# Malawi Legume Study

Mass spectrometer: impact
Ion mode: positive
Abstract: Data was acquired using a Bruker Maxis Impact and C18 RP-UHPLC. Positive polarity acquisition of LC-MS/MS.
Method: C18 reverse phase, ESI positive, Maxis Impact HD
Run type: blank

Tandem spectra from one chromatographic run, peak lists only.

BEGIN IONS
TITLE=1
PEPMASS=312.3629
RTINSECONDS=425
85.1010 5
113.1331 5
137.1293 5
149.0614 14
310.2018 6
312.3661 100
END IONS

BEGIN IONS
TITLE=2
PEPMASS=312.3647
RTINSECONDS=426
85.0671 5
149.0599 4
149.1355 5
209.1132 6
240.8766 5
293.2494 5
293.2816 6
310.3220 5
312.3678 100
END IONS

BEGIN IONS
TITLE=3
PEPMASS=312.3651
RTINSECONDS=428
189.1626 5
193.1203 3
209.0811 5
240.2163 3
268.1597 6
292.8931 3
296.3480 5
303.1825 5
312.3632 100
END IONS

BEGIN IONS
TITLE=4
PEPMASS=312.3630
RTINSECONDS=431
270.0521 4
291.9308 6
312.3670 100
END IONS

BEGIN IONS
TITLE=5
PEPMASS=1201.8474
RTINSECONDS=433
115.0769 4
143.0338 4
196.1401 4
405.0799 4
443.0868 4
484.0881 6
509.0776 3
1084.1405 4
1199.9193 10
1201.8390 100
END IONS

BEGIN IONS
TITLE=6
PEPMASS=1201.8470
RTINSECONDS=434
187.0124 1
282.2859 1
286.0481 2
563.3903 2
612.4114 1
951.7239 1
1088.1448 1
1197.8861 3
1198.9012 4
1201.8406 100
END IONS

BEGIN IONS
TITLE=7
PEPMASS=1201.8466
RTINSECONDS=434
99.0705 1
175.1287 1
233.1779 2
292.2150 1
1099.1001 1
1111.6075 1
1197.9160 1
1199.5138 1
1200.1351 1
1201.8447 100
END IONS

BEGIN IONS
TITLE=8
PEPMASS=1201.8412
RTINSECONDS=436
175.1316 1
213.1149 1
307.0157 1
372.2291 1
389.2503 1
605.6379 1
613.4311 1
1197.8992 1
1198.8994 2
1201.8469 100
END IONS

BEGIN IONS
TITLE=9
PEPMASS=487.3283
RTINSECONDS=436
75.9279 1
81.0318 3
157.1199 2
313.2656 2
443.3091 2
464.9608 2
470.4803 2
479.4250 2
484.3194 2
487.3293 100
END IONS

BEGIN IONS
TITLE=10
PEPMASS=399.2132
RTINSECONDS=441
136.0850 10
179.1096 9
201.1159 8
270.1661 7
282.1099 7
299.1690 13
311.3016 56
312.2973 10
381.3490 8
399.2111 100
END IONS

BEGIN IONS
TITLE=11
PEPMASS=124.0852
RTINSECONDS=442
83.0636 6
124.0870 100
END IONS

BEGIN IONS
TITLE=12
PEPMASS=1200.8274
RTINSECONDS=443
297.0941 10
309.2213 10
428.2937 13
513.3538 10
561.0498 12
978.9261 10
1180.9706 14
1197.8988 11
1199.3015 13
1200.8302 100
END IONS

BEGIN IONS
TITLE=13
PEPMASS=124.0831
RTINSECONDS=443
96.0542 100
END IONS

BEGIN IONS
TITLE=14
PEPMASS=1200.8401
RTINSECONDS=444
233.0547 14
253.2153 18
405.2820 14
411.0493 20
485.0366 10
662.4557 10
738.5251 13
741.4684 16
1167.8502 12
1200.8290 100
END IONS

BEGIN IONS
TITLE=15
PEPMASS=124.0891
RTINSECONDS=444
115.9645 7
124.0875 100
END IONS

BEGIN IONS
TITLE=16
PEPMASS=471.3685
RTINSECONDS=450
144.0843 1
179.9692 2
222.0999 1
399.2270 2
419.2382 1
438.7885 1
450.3333 1
454.3455 1
469.3741 1
471.3683 100
END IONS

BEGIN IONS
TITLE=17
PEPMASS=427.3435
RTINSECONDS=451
166.1219 5
196.9167 5
200.1087 6
226.9511 5
289.1555 8
324.3302 8
356.3046 10
404.2832 7
425.2764 11
427.3441 100
END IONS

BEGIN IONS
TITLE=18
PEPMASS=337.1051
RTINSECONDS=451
137.1334 4
165.8748 5
201.8148 6
253.0034 4
265.2485 4
294.2263 6
331.2124 8
334.0613 6
335.2246 12
337.1035 100
END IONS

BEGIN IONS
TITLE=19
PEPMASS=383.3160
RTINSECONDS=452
163.1038 10
237.1121 5
310.3049 5
323.3087 8
331.2209 8
338.3445 9
366.3749 19
367.3321 6
381.3279 7
383.3143 100
END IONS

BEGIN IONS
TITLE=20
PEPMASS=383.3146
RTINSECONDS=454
83.0829 11
97.1023 10
151.1538 9
268.2665 13
321.3182 12
338.3445 100
339.3423 17
366.3678 14
381.2996 19
383.3182 58
END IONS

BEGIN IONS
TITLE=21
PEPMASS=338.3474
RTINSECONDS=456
121.1009 16
170.1650 16
193.1920 14
212.2067 15
222.1876 16
240.2321 12
268.2703 12
321.2769 17
321.3198 16
338.3478 100
END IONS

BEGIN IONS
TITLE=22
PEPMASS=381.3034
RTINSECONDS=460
123.1231 5
151.1410 5
184.0748 5
271.1604 6
326.8582 6
338.3612 15
348.0111 7
348.3396 5
378.8068 5
381.3033 100
END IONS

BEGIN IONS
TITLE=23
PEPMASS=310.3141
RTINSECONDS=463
111.0820 54
121.0021 100
128.1081 73
149.1332 63
197.0381 51
243.0770 56
245.1444 61
245.2300 51
270.2863 68
310.3148 80
END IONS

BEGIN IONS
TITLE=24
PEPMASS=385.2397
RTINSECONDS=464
106.9903 4
128.9653 5
264.0597 4
296.2448 4
318.9582 5
343.3053 4
368.3922 5
383.2733 6
383.3086 15
385.2373 100
END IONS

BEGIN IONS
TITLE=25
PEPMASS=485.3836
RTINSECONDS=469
107.9703 4
131.0750 2
189.0158 2
227.7934 3
289.8304 3
295.3382 3
313.2620 2
465.4042 3
483.3107 5
485.3838 100
END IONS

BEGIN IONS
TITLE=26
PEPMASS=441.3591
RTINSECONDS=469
102.1049 8
129.1079 9
160.0752 8
179.0087 5
185.1698 5
341.2573 6
357.1360 5
370.9487 7
438.4931 6
441.3586 100
END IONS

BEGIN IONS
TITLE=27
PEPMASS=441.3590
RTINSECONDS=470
87.0422 3
140.9819 4
160.0791 4
380.3975 3
395.3748 3
399.2383 3
423.3845 3
424.8960 4
439.3320 8
441.3574 100
END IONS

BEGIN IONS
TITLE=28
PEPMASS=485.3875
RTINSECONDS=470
87.0538 8
128.9540 8
216.9346 7
243.9495 7
253.1380 8
313.2747 12
447.2816 7
483.2779 10
483.3201 8
485.3877 100
END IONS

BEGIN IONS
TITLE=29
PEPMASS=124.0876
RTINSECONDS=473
107.0593 6
124.0877 100
END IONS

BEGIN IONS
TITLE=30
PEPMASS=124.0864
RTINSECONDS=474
99.9512 4
124.0872 100
END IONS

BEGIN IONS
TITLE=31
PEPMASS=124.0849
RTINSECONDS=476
83.0600 3
92.9476 3
116.9721 5
124.0882 100
END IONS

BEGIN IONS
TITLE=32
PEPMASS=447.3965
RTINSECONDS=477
80.9459 6
121.1001 6
175.1358 5
386.0135 8
420.8040 6
428.1331 6
433.3871 5
445.2485 14
445.3814 8
447.3913 100
END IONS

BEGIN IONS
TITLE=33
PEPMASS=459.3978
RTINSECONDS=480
98.0595 5
151.1495 5
177.0655 4
303.7283 5
353.3704 5
394.9460 5
456.4305 6
457.3231 9
457.4394 5
459.3951 100
END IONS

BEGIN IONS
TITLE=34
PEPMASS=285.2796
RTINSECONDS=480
80.9462 9
85.1027 9
103.0772 9
117.0947 19
139.1078 9
167.1391 11
215.1940 9
244.0113 9
248.2527 11
285.2824 100
END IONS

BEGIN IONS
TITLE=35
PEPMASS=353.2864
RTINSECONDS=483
75.0273 6
95.0120 6
117.8572 9
309.3037 10
331.3130 14
333.3048 7
335.2484 7
351.1486 7
351.2465 10
353.2836 100
END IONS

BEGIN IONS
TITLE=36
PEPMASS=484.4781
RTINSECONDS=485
228.2366 22
255.2352 29
256.2539 10
283.2653 11
284.2695 16
286.0828 12
329.1705 9
355.2172 10
377.9509 8
484.4729 100
END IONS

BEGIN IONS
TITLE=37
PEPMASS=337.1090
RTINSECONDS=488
121.1016 5
165.8706 6
225.9475 5
238.1008 6
256.2565 5
267.9008 5
274.1618 5
303.2285 5
335.2142 9
337.1076 100
END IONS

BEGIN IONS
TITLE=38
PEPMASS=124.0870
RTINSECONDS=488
81.0577 2
124.0866 100
END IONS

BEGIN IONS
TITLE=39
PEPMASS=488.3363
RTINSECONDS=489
111.0719 8
117.0895 19
210.1235 13
216.9234 9
233.1736 10
279.1790 8
477.3446 7
484.7530 8
485.4785 20
488.3356 100
END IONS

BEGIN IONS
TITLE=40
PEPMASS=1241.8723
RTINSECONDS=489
523.9744 8
606.6064 7
668.4207 7
806.7371 13
807.5060 6
1087.6489 7
1213.7821 7
1237.8743 8
1239.3871 6
1241.8848 100
END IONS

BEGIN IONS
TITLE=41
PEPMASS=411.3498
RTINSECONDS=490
151.0983 8
155.0650 8
284.8799 11
286.0168 8
286.0567 10
368.2077 9
392.3650 9
394.4083 14
409.3150 8
411.3469 100
END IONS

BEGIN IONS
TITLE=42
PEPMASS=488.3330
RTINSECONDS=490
89.0584 7
108.0862 11
144.0782 9
175.1347 16
351.1978 13
430.1187 7
485.3352 8
485.4812 17
486.4897 9
488.3335 100
END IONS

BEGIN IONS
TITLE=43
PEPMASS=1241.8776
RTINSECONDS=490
512.8639 6
705.3192 6
737.5031 9
969.6780 6
1016.9695 6
1040.1675 6
1099.3011 6
1201.1132 6
1238.3368 6
1241.8646 100
END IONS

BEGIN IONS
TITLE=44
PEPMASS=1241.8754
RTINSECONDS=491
201.1461 8
226.9566 7
265.2919 12
583.3953 8
677.3986 6
757.5242 8
817.0441 6
1237.9240 8
1239.9470 8
1241.8770 100
END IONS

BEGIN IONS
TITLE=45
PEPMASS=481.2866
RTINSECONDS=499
98.9127 6
173.1221 6
228.2380 15
281.2106 7
344.6961 7
350.8211 7
460.0234 6
478.4259 7
479.3954 7
481.2834 100
END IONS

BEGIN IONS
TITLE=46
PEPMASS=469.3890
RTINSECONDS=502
80.9424 13
85.0985 11
151.1189 11
192.1328 8
253.8786 10
284.8138 26
424.3503 8
434.5115 11
467.3151 21
469.3898 100
END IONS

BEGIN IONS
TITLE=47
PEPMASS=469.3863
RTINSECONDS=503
133.0852 4
190.9004 4
352.8026 5
398.8055 4
441.3358 5
448.4210 7
467.3151 9
467.3738 6
467.8322 9
469.3876 100
END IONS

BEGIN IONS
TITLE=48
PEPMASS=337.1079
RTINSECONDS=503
99.0832 7
99.1001 7
129.0683 9
162.9160 10
179.1152 8
198.0602 8
292.8422 7
313.9101 14
335.2223 7
337.1047 100
END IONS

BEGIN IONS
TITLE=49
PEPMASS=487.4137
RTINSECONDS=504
80.9481 12
133.0867 8
228.2309 12
230.8252 9
255.2294 9
298.8303 8
468.3820 8
484.4715 28
485.4835 26
487.4106 100
END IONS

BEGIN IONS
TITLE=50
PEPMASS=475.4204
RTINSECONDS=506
101.0581 9
117.1104 9
184.8881 14
303.8546 12
362.1728 9
375.2493 14
472.2011 10
473.2969 11
473.3427 20
475.4183 100
END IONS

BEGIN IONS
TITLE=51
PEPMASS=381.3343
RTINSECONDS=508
82.9444 6
131.0788 8
157.1221 7
184.8911 5
280.7998 6
320.9092 7
323.3372 5
367.3488 5
379.2507 6
381.3338 100
END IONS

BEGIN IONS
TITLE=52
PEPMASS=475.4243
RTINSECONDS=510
156.1714 9
159.0106 7
176.1396 7
201.8650 5
309.0974 6
443.3108 6
449.2908 7
473.3523 23
473.4000 17
475.4243 100
END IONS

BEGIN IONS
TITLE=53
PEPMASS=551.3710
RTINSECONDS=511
81.0298 3
117.0888 3
175.1357 2
186.1247 2
215.1458 1
247.8293 1
282.2782 2
296.2552 2
548.4896 1
551.3708 100
END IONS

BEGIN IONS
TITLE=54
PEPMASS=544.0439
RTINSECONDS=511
81.0301 58
99.0818 21
115.0745 25
117.0905 100
175.1302 50
186.1206 44
215.1462 47
233.1712 27
244.1693 29
273.1820 39
END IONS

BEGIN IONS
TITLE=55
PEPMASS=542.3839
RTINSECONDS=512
81.0293 87
117.0903 100
175.1309 56
186.1256 72
215.1467 95
233.1761 58
244.1664 32
255.1571 28
302.2102 50
438.2891 36
END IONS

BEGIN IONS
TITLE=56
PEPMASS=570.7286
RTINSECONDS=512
282.2893 23
336.9225 16
403.1417 17
443.1495 17
556.7017 21
567.4050 95
567.9034 100
568.4036 38
568.5717 21
568.9015 21
END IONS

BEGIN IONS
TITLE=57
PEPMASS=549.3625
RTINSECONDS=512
175.1312 35
215.1452 38
282.2812 96
296.2629 25
298.3490 57
528.4706 26
546.4857 90
547.3660 25
547.5015 61
549.3638 100
END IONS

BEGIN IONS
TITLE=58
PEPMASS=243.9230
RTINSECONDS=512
85.0355 10
112.0552 8
174.8971 7
175.0301 7
180.9703 7
202.8916 7
228.1791 8
238.9165 6
242.2380 7
242.2831 100
END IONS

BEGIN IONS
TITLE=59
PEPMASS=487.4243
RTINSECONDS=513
107.9646 8
152.0343 8
317.1923 9
350.8155 10
368.9423 9
484.4368 8
484.4757 34
485.3612 9
485.4750 9
487.4229 100
END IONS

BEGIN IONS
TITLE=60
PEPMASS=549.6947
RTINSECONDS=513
99.0786 31
117.0898 45
175.1351 44
280.2693 57
282.2826 93
296.2585 100
298.3531 56
546.5006 89
547.4498 31
547.4894 70
END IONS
